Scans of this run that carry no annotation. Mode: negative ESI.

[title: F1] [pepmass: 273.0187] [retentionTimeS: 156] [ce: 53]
#mz	height
68.996	0.16
79.958	0.12
89.025	0.06
96.961	0.14
106.044	0.07
112.987	0.04
133.031	0.64
134.039	1.00
137.026	0.11
139.042	0.04
149.062	0.19
178.028	0.61
193.052	0.59

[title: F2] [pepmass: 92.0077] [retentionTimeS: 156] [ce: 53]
#mz	height
51.099	0.82
51.306	0.75
68.594	1.00
75.904	0.96
80.879	0.87

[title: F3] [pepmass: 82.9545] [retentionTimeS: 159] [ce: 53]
#mz	height
66.959	0.15
82.955	1.00

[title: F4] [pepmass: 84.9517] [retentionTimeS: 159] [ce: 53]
#mz	height
52.961	0.01
68.956	0.16
84.952	1.00

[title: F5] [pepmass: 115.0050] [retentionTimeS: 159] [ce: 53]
#mz	height
59.938	0.24
71.014	0.96
91.991	1.00

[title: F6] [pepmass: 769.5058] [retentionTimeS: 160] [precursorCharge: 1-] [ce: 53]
#mz	height
72.079	0.10
78.959	0.96
78.993	0.11
81.028	0.12
91.992	0.17
279.233	0.73
355.173	0.12
607.044	0.13
769.510	1.00

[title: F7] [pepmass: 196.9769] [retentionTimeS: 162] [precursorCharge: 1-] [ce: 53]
#mz	height
59.014	0.69
79.958	0.55
80.966	0.97
96.961	0.55
178.967	0.83
195.130	0.45
196.976	1.00

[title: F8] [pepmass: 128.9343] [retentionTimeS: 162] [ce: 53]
#mz	height
54.785	0.11
61.243	0.10
67.772	0.11
80.230	0.13
81.442	0.10
83.751	0.12
84.944	1.00
88.302	0.11
91.990	0.21
104.438	0.10

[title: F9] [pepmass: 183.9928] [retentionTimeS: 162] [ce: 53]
#mz	height
68.996	1.00
69.999	0.44
112.987	0.09
113.990	0.21

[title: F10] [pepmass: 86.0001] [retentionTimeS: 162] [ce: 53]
#mz	height
62.757	0.04
71.202	0.04
80.742	0.05
86.000	1.00

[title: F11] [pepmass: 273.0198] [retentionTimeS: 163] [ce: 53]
#mz	height
68.996	0.12
79.958	0.12
84.952	0.04
89.025	0.03
96.961	0.15
106.044	0.07
112.987	0.03
132.023	0.03
133.031	0.60
134.039	1.00
137.026	0.12
139.042	0.04
149.062	0.22
178.028	0.62
193.052	0.59

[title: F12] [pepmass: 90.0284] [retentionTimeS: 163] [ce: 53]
#mz	height
57.907	0.06
72.017	0.07
90.028	1.00

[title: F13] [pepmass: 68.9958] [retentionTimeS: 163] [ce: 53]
#mz	height
55.386	0.70
55.898	1.00

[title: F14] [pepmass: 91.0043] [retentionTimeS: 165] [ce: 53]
#mz	height
51.789	0.87
53.812	0.88
69.272	1.00
79.513	0.87

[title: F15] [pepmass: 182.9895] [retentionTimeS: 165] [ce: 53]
#mz	height
68.996	1.00
112.987	0.26

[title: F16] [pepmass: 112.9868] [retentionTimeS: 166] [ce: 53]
#mz	height
68.996	1.00
112.987	0.04

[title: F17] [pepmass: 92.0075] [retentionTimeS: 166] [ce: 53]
#mz	height
53.551	0.95
54.609	0.91
67.005	1.00

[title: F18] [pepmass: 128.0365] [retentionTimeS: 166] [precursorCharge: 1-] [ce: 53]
#mz	height
57.645	0.22
65.071	0.19
78.866	0.19
84.944	1.00
100.955	0.21
102.473	0.22

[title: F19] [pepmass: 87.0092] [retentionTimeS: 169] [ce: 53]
#mz	height
59.014	0.12
62.903	0.11
64.023	0.10
87.009	1.00

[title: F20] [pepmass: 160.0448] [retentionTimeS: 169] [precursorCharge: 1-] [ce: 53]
#mz	height
73.012	0.59
91.988	0.56
91.994	1.00
92.978	0.36
160.045	0.85

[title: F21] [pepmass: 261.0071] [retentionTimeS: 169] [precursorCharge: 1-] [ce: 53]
#mz	height
73.012	0.04
86.939	0.04
91.989	0.04
100.119	0.04
108.023	0.22
109.031	0.58
111.010	0.10
123.010	0.09
124.018	0.11
151.041	1.00
166.990	0.04
181.052	0.20
261.008	0.07

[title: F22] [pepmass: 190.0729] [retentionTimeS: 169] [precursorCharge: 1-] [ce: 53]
#mz	height
53.023	0.44
79.958	1.00
80.966	0.79
91.994	0.45

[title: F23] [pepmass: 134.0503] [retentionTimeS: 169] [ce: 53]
#mz	height
53.121	0.21
61.029	0.29
91.991	0.57
95.765	0.23
98.564	0.25
134.050	1.00

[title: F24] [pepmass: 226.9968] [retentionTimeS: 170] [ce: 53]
#mz	height
59.387	0.42
77.420	0.48
86.707	0.46
91.990	1.00
112.989	0.60
118.763	0.52
134.845	0.47
189.488	0.54

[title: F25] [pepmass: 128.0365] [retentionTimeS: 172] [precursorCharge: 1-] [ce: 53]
#mz	height
76.911	0.01
82.030	0.02
93.043	0.01
128.037	1.00

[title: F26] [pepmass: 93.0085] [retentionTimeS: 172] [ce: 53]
#mz	height
64.007	0.20
65.015	1.00
65.998	0.32
76.986	0.20
93.010	0.94

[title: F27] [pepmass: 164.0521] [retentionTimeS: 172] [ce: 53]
#mz	height
51.489	0.28
68.734	0.33
91.990	0.50
128.037	1.00

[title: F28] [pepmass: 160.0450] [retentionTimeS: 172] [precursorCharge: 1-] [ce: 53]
#mz	height
55.287	0.22
73.624	0.26
86.202	0.27
91.800	0.27
91.994	1.00
106.285	0.30
111.969	0.27
136.564	0.32
139.382	0.28

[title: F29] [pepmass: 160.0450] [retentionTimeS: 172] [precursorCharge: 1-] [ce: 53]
#mz	height
50.122	0.39
56.900	0.41
58.877	0.38
71.876	0.42
91.991	1.00
116.221	0.45

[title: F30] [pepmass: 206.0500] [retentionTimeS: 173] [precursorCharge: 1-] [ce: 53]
#mz	height
53.838	0.20
56.123	0.21
61.400	0.25
85.489	0.23
88.061	0.29
91.990	0.57
95.645	0.27
160.045	1.00

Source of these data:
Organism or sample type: Mus musculus
Mass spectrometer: Thermo Q Exactive Orbitrap
Material: duodenum intestinal content
Treatment: vehicle (saline)
Time: 4 h after injection
Run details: treatment group: Vehicle; chromatography: HILIC; Merck SeQuant ZIC-HILIC (150 x 2.1 mm, 5 µm); sample source: Intestinal content
Study: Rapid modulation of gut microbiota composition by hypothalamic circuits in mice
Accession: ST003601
